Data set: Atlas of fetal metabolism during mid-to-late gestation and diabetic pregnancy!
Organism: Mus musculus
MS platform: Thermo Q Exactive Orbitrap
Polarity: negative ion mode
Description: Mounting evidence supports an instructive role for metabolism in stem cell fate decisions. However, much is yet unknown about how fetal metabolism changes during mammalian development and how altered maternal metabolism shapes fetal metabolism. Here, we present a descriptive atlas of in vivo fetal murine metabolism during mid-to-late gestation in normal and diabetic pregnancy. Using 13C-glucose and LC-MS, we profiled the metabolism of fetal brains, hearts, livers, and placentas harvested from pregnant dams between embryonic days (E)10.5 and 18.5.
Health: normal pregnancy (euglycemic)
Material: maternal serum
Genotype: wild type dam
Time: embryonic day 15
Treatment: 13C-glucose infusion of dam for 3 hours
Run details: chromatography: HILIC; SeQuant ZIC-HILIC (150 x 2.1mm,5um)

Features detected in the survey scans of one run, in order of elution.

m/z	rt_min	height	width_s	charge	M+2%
273.0598	12.66	1.8e4	27	-	-
329.0700	12.66	1.8e4	23	-	-
581.2627	12.66	1.8e4	17	-	-
372.0678	12.66	1.8e4	27	-	-
309.0358	12.66	1.6e4	27	-	-
491.1337	12.66	1.5e4	17	-	-
173.1649	12.71	8.3e4	17	-	-
355.0539	12.71	4.3e4	30	-	-
451.0412	12.71	4.3e4	34	-	-
407.0468	12.71	2.5e4	23	-	-
295.0413	12.71	2.5e4	31	-	-
485.0237	12.71	2.4e4	27	-	-
251.0516	12.71	2.3e4	31	-	-
235.0775	12.77	1.5e5	34	1	-
182.8975	12.77	9.8e4	17	-	-
279.0675	12.77	9.6e4	34	1	-
182.9546	12.77	8.8e4	194	-	-
301.0493	12.77	6.7e4	34	-	-
315.0437	12.77	4.7e4	34	-	-
362.1464	12.77	4.5e4	34	-	-
455.0125	12.77	3.1e4	34	-	-
380.9038	12.77	2.3e4	116	-	-
476.9942	12.77	1.7e4	27	-	-
337.0255	12.77	1.7e4	31	-	-
94.9914	12.87	1.3e5	17	-	-
164.9823	12.87	3.4e4	96	-	-
361.2302	12.87	2.6e4	20	-	-
317.8724	12.94	4.1e4	17	-	-
383.2121	12.94	3.6e4	20	-	-
264.9424	12.99	1.6e4	59	-	-
209.1005	13.05	3.2e5	21	1	-
249.0933	13.05	7.0e4	24	-	-
285.0958	13.05	5.8e4	21	-	-
114.9313	13.05	5.8e4	13	-	-
307.0777	13.05	5.8e4	24	-	-
293.0832	13.05	4.3e4	24	-	-
397.2274	13.05	3.9e4	17	-	-
375.2457	13.05	3.5e4	17	-	-
134.9175	13.05	3.0e4	13	-	-
196.9745	13.05	2.9e4	13	-	-
398.2061	13.05	2.9e4	24	-	-
192.0740	13.05	2.8e4	24	-	-
329.0594	13.05	2.6e4	24	-	-
225.0745	13.05	2.6e4	21	-	-
182.9468	13.05	2.3e4	60	-	-
188.1159	13.05	2.3e4	21	-	-
182.9798	13.05	2.3e4	41	-	-
170.0918	13.05	2.2e4	21	-	-
163.9859	13.05	1.7e4	96	-	-
376.1619	13.05	1.7e4	20	-	-
387.0799	13.05	1.5e4	17	-	-
183.0262	13.11	6.3e4	54	-	-
315.0647	13.11	4.3e4	24	-	-
184.9890	13.11	2.8e4	48	-	-
191.0488	13.11	1.6e4	27	-	-
186.9639	13.11	1.5e4	187	-	-
242.9601	13.16	2.2e4	66	-	-
276.9307	13.22	1.2e5	98	-	-
275.9340	13.22	2.9e4	115	-	-
220.9348	13.28	9.7e4	118	-	-
197.9563	13.28	4.6e4	145	-	-
213.0002	13.28	3.0e4	168	1	-
260.9281	13.28	2.7e4	112	-	-
219.9385	13.28	2.6e4	115	-	-
259.9195	13.28	2.1e4	111	-	-
300.9017	13.28	2.0e4	175	-	-
199.9524	13.28	2.0e4	169	-	-
198.9528	13.33	1.7e5	165	-	-
336.8969	13.33	6.8e4	115	-	-
280.9018	13.33	2.8e4	104	-	-
216.9268	13.33	2.3e4	122	-	-
360.8864	13.33	2.2e4	196	-	-
277.9301	13.33	1.9e4	101	-	-
360.8673	13.33	1.5e4	101	-	-
254.9805	13.39	3.1e5	18	1	-
298.9122	13.39	1.3e5	129	1	8
238.9855	13.39	4.3e4	18	-	-
398.8709	13.39	2.4e4	144	-	-
160.9680	13.39	2.0e4	125	-	-
258.9199	13.46	1.1e5	176	-	-
320.8944	13.46	5.8e4	136	1	-
288.9860	13.46	3.6e4	21	-	-
297.9159	13.46	3.5e4	140	-	-
257.9235	13.46	3.5e4	118	-	-
358.8787	13.46	3.1e4	137	-	-
232.9749	13.46	2.2e4	25	-	-
270.9755	13.46	2.1e4	18	-	-
94.9688	13.46	1.8e4	58	-	-
319.8976	13.46	1.8e4	161	-	-
400.8589	13.46	1.5e4	105	-	-
136.9605	13.57	3.9e4	199	-	-
234.9824	13.57	1.6e4	203	-	-
118.9499	13.63	7.0e4	203	-	-
182.9458	13.63	2.9e4	67	-	-
118.9406	13.80	8.9e4	25	-	-
183.0270	13.80	8.0e4	28	-	-
378.8417	13.80	3.9e4	21	-	-
358.8489	13.80	3.3e4	21	-	-
272.8821	13.80	2.6e4	90	-	-
322.8466	13.80	2.6e4	18	-	-
471.9595	13.80	2.4e4	18	-	-
342.8634	13.80	2.4e4	18	-	-
400.8245	13.80	1.9e4	14	-	-
298.8283	13.80	1.8e4	18	-	-
402.8130	13.80	1.7e4	18	-	-
337.8972	13.80	1.7e4	129	-	-
260.8726	13.87	2.9e5	21	-	-
398.8225	13.87	1.9e5	18	-	-
282.8544	13.87	9.4e4	18	-	-
182.8953	13.87	7.2e4	28	-	-
252.9231	13.87	5.9e4	38	-	-
420.8046	13.87	5.1e4	18	-	-
261.0064	13.87	4.0e4	18	-	-
358.8362	13.87	3.7e4	21	-	-
380.8309	13.87	3.1e4	24	-	-
198.9073	13.87	3.1e4	14	-	-
442.7862	13.87	2.8e4	14	-	-
276.8464	13.87	2.5e4	21	-	-
240.8948	13.87	2.4e4	21	-	-
335.9006	13.87	2.3e4	118	-	-
280.8591	13.87	1.9e4	18	-	-
316.8676	13.87	1.7e4	14	-	-
174.9454	13.92	1.2e5	91	-	-
234.9125	13.92	2.1e4	35	-	-
158.9238	13.98	1.9e5	21	-	-
378.7943	13.98	1.6e4	14	-	-
340.8384	14.04	2.8e5	18	-	-
362.8206	14.04	9.8e4	18	-	-
270.0068	14.04	5.6e4	24	-	-
182.9922	14.04	4.8e4	14	-	-
438.8148	14.04	3.4e4	18	-	-
384.8023	14.04	3.3e4	21	-	-
551.9250	14.04	2.4e4	18	-	-
356.8126	14.04	2.1e4	14	-	-
360.8251	14.04	2.1e4	18	-	-
460.7973	14.04	2.1e4	14	-	-
320.8610	14.04	2.0e4	18	-	-
94.9687	14.04	2.0e4	78	-	-
422.8291	14.04	1.6e4	14	-	-
158.9424	14.16	8.9e4	207	-	-
196.9274	14.16	3.3e4	175	-	-
478.7888	14.16	1.7e4	28	-	-
411.0879	14.16	1.6e4	130	-	-
174.9163	14.21	2.3e4	189	-	-
182.9979	14.27	2.8e4	28	-	-
214.9382	14.27	1.7e4	172	-	-
100.9840	14.39	4.5e5	217	-	-
182.9796	14.39	3.0e4	28	-	-
184.8914	14.39	2.3e4	35	-	-
183.0268	14.45	7.3e4	21	-	-
343.0620	14.45	1.6e4	185	-	-
286.0120	14.51	2.3e4	172	-	-
311.1675	14.51	2.3e4	281	-	-
182.9375	14.57	8.5e4	25	-	-
236.9202	14.57	2.2e4	172	-	-
180.9507	14.63	2.0e4	203	-	-
186.1121	14.68	2.0e4	326	-	-
232.9749	14.68	1.5e4	18	-	-
251.9460	14.75	3.1e4	123	-	-
408.8883	14.80	2.6e4	148	-	-
206.0454	14.86	9.7e4	203	-	-
94.9914	14.92	3.9e5	95	-	-
291.0823	14.92	5.5e4	18	-	-
407.9001	14.92	3.3e4	109	1	-
156.9533	14.92	2.1e4	176	-	-
232.9234	15.04	6.4e4	109	-	-
329.9230	15.04	3.9e4	123	-	-
430.8716	15.04	3.0e4	134	-	-
352.8944	15.04	2.4e4	144	-	-
330.9120	15.04	1.7e4	151	-	-
234.9311	15.04	1.7e4	179	-	-
314.8846	15.09	1.6e5	123	-	-
406.9005	15.09	1.6e5	116	-	-
182.9870	15.09	7.8e4	18	-	-
392.8615	15.09	7.1e4	105	-	-
170.9954	15.09	6.1e4	267	-	-
174.9531	15.09	4.4e4	127	-	-
194.9386	15.09	4.4e4	176	-	-
416.8310	15.09	2.6e4	113	-	-
415.8431	15.09	1.6e4	116	-	-
388.8901	15.09	1.5e4	134	-	-
250.9465	15.15	2.9e5	141	-	-
173.9560	15.15	6.4e4	123	-	-
154.9706	15.15	2.1e4	113	-	-
328.9236	15.22	2.7e5	119	-	-
154.9457	15.22	8.0e4	123	-	-
154.9581	15.22	5.4e4	148	-	-
315.8839	15.22	2.5e4	130	-	-
182.9980	15.22	2.4e4	21	-	-
312.9023	15.22	2.1e4	134	-	-
252.9433	15.22	2.0e4	134	-	-
270.8920	15.22	1.9e4	116	-	-
94.9914	15.27	4.3e5	21	-	-
330.9205	15.27	2.4e4	109	-	-
235.9523	15.33	2.1e4	116	-	-
330.8582	15.33	1.6e4	105	-	-
332.8948	15.39	6.6e4	116	1	-
414.8432	15.39	6.2e4	105	-	-
172.9688	15.45	2.3e5	158	-	-
182.9355	15.45	9.6e4	73	-	-
250.0355	15.45	8.6e4	203	-	-
184.9326	15.45	3.1e4	129	-	-
94.9684	15.45	2.1e4	46	-	-
370.8504	15.45	2.0e4	116	-	-
95.0036	15.51	1.6e4	66	-	-
256.9147	15.51	1.5e4	123	-	-
182.9455	15.57	3.0e4	35	-	-
182.9793	15.57	2.5e4	35	-	-
498.8245	15.57	2.3e4	116	-	-
276.9251	15.57	1.5e4	60	-	-
354.8769	15.62	1.1e5	113	-	-
114.9500	15.62	2.0e4	200	-	-
254.9180	15.68	1.9e5	134	-	-
336.8666	15.68	5.7e4	137	1	-
436.8244	15.68	3.0e4	98	-	-
94.9688	15.68	2.1e4	42	-	-
290.0281	15.74	4.7e4	176	-	-
520.8066	15.74	3.3e4	92	-	-
255.9175	15.74	2.2e4	123	-	-
72.9682	15.86	2.2e4	217	-	-
420.8505	15.86	2.0e4	123	-	-
377.8580	15.86	1.5e4	56	-	-
392.8331	15.86	1.5e4	113	-	-
442.8293	15.91	2.2e4	42	-	-
486.8193	15.91	1.7e4	49	-	-
280.8812	15.91	1.7e4	92	-	-
316.0435	15.91	1.6e4	176	-	-
94.9914	15.98	4.8e5	42	-	-
204.9119	15.98	2.1e5	67	-	-
194.9509	15.98	1.3e5	120	-	-
183.0262	15.98	4.8e4	14	-	-
272.0176	15.98	3.5e4	186	-	-
320.8893	15.98	2.6e4	42	-	-
386.8451	15.98	1.8e4	46	-	-
156.9504	15.98	1.6e4	134	-	-
182.8978	16.03	8.5e4	39	-	-
376.8588	16.03	7.9e4	70	-	-
312.0099	16.03	7.4e4	95	-	-
294.9103	16.03	5.4e4	88	-	-
276.9002	16.03	3.6e4	60	-	-
342.8715	16.03	3.3e4	39	-	-
176.9403	16.03	2.0e4	67	-	-
240.8886	16.03	2.0e4	180	-	-
542.7887	16.03	2.0e4	49	-	-
476.8156	16.03	1.6e4	42	-	-
384.8415	16.03	1.6e4	14	-	-
244.9046	16.09	1.7e5	42	-	-
224.9145	16.09	9.5e4	137	-	-
234.9436	16.09	5.4e4	45	-	-
460.8406	16.09	3.6e4	45	-	-
323.8728	16.09	3.3e4	31	-	-
316.8919	16.09	3.2e4	35	-	-
288.8945	16.09	3.2e4	39	-	-
260.9221	16.09	2.7e4	45	-	-
365.8634	16.09	2.3e4	25	-	-
310.8763	16.15	1.6e5	35	-	-
264.9073	16.15	7.6e4	45	-	-
377.9813	16.15	5.1e4	49	-	-
330.8788	16.15	5.0e4	35	-	-
335.8808	16.15	4.8e4	14	-	-
448.8349	16.15	4.3e4	25	-	-
300.9154	16.15	4.1e4	32	-	-
426.8538	16.15	3.3e4	39	-	-
343.8686	16.15	2.7e4	28	-	-
185.0266	16.15	2.5e4	66	-	-
385.8596	16.15	2.3e4	18	-	-
417.9737	16.15	2.0e4	39	-	-
548.7933	16.15	1.9e4	28	-	-
95.0037	16.15	1.8e4	32	-	-
418.8456	16.15	1.6e4	14	-	-
386.8603	16.15	1.6e4	53	-	-
304.8997	16.15	1.5e4	35	-	-
350.8686	16.21	1.2e5	28	-	-
370.8710	16.21	5.6e4	25	-	-
421.8482	16.21	5.6e4	11	-	-
436.8427	16.21	4.8e4	14	-	-
441.8446	16.21	4.7e4	11	-	-
368.8662	16.21	4.6e4	14	-	-
388.8626	16.21	4.5e4	14	-	-
522.8033	16.21	4.3e4	14	-	-
434.8538	16.21	3.3e4	14	-	-
160.9478	16.21	3.3e4	144	-	-
454.8359	16.21	2.2e4	49	-	-
373.8831	16.27	8.9e4	14	-	-
366.8844	16.27	6.1e4	17	-	-
406.8683	16.27	3.5e4	10	-	-
101.9792	16.27	3.5e4	21	-	-
432.8563	16.27	3.2e4	17	-	-
353.8871	16.27	3.2e4	10	-	-
640.7757	16.27	2.9e4	14	-	-
182.9769	16.27	2.3e4	31	-	-
210.0791	16.27	2.0e4	18	-	-
505.8318	16.33	5.7e4	14	-	-
419.8647	16.33	4.7e4	14	-	-
182.9814	16.33	2.3e4	45	-	-
100.9941	16.38	2.1e5	14	-	-
164.9535	16.38	2.8e4	390	-	-
754.0781	16.43	1.6e5	26	-	-
134.9838	16.43	1.4e5	46	-	-
860.0419	16.43	1.3e5	23	-	-
182.9545	16.43	8.3e4	154	-	-
82.9728	16.49	4.3e5	13	-	-
122.9462	16.49	1.4e5	17	-	-
91.0384	16.49	4.3e4	393	-	-
100.9739	16.55	2.9e5	13	-	-
100.9580	16.55	2.3e5	32	-	-
266.9280	16.55	2.0e5	33	-	-
188.9724	16.55	1.6e5	26	-	-
91.0204	16.55	1.1e5	603	-	-
182.8972	16.55	1.0e5	73	-	-
183.0283	16.55	9.9e4	87	-	-
100.9950	16.61	6.2e5	26	-	-
188.9073	16.61	5.0e5	33	-	-
228.8898	16.61	4.6e5	23	-	-
294.9583	16.61	4.3e5	20	-	-
122.9695	16.61	3.2e5	26	-	-
166.9795	16.61	3.1e5	30	-	-
666.2771	16.61	2.9e5	16	2	-
162.9812	16.61	2.7e5	26	-	-
166.8979	16.61	2.6e5	30	-	-
250.9386	16.61	2.5e5	26	-	-
270.9778	16.61	2.4e5	23	-	-
206.9813	16.61	2.3e5	26	-	-
206.8686	16.61	1.9e5	23	-	-
140.9947	16.61	1.9e5	30	-	-
162.9027	16.61	1.9e5	23	-	-
184.9938	16.61	1.8e5	26	-	-
184.8989	16.61	1.8e5	23	-	-
683.4361	16.61	1.7e5	23	-	-
134.9715	16.61	1.6e5	26	-	-
202.9511	16.61	1.6e5	26	-	-
789.4002	16.61	1.5e5	26	-	-
332.8995	16.61	1.4e5	26	-	-
228.9771	16.61	1.4e5	26	-	-
983.6665	16.61	1.2e5	24	-	-
312.9731	16.61	9.8e4	20	-	-
188.9467	16.66	6.2e5	26	-	-
654.7851	16.66	5.8e5	20	-	-
122.9706	16.66	5.7e5	30	-	-
359.8899	16.66	5.5e5	23	-	-
771.7392	16.66	5.3e5	20	-	-
908.7041	16.66	5.3e5	20	-	-
738.7521	16.66	4.8e5	26	-	-
188.9449	16.66	4.4e5	26	-	-
147.9611	16.66	4.3e5	30	-	-
791.7358	16.66	4.0e5	20	-	-
802.7373	16.66	3.9e5	20	-	-
122.9618	16.66	3.9e5	30	-	-
383.8871	16.66	3.6e5	16	-	-
601.8029	16.66	3.4e5	16	-	-
164.9765	16.66	3.1e5	30	-	-
401.0779	16.66	3.0e5	23	-	-
188.9260	16.66	2.8e5	23	-	-
613.2955	16.66	2.7e5	16	-	-
489.8508	16.66	2.7e5	13	-	-
560.3137	16.66	2.6e5	16	2	-
167.0125	16.66	2.6e5	23	-	-
140.9318	16.66	2.4e5	26	-	-
296.9176	16.66	2.4e5	16	-	-
431.8659	16.66	2.3e5	13	-	-
719.2593	16.66	2.2e5	16	2	-
537.8295	16.66	2.2e5	13	-	-
163.0133	16.66	2.2e5	26	-	-
643.7938	16.66	2.1e5	13	-	-
91.6374	16.66	2.0e5	16	-	-
877.7035	16.66	2.0e5	26	-	-
141.0206	16.66	2.0e5	23	-	-
897.7013	16.66	1.9e5	26	-	-
707.7667	16.66	1.9e5	23	-	-
674.7932	16.66	1.9e5	13	-	-
633.2906	16.66	1.8e5	13	-	-
185.0335	16.66	1.8e5	23	-	-
180.9591	16.66	1.8e5	16	-	-
140.9594	16.66	1.7e5	23	-	-
122.9743	16.66	1.7e5	30	-	-
416.8975	16.66	1.6e5	16	-	-
139.9924	16.66	1.5e5	20	-	-
970.6766	16.66	1.5e5	13	-	-
813.7297	16.66	1.5e5	16	-	-
163.9925	16.66	1.5e5	26	-	-
580.3100	16.66	1.5e5	16	-	-
73.7256	16.66	1.5e5	20	-	-
727.7757	16.66	1.4e5	16	-	-
864.7113	16.66	1.4e5	13	-	-
749.7576	16.66	1.4e5	23	-	-
143.0309	16.66	1.4e5	30	-	-
84.9891	16.66	1.4e5	26	-	-
100.2170	16.66	1.4e5	20	-	-
372.8913	16.66	1.3e5	26	-	-
271.9368	16.66	1.3e5	16	-	-
83.7239	16.66	1.3e5	16	-	-
184.9751	16.66	1.2e5	23	-	-
402.8824	16.66	1.2e5	13	-	-
855.7215	16.66	1.2e5	20	-	-
652.8119	16.66	1.1e5	13	-	-
144.9929	16.66	1.1e5	30	-	-
321.9134	16.66	1.1e5	20	-	-
188.9154	16.66	1.1e5	26	-	-
99.0411	16.66	1.1e5	30	-	-
109.9843	16.66	1.1e5	23	-	-
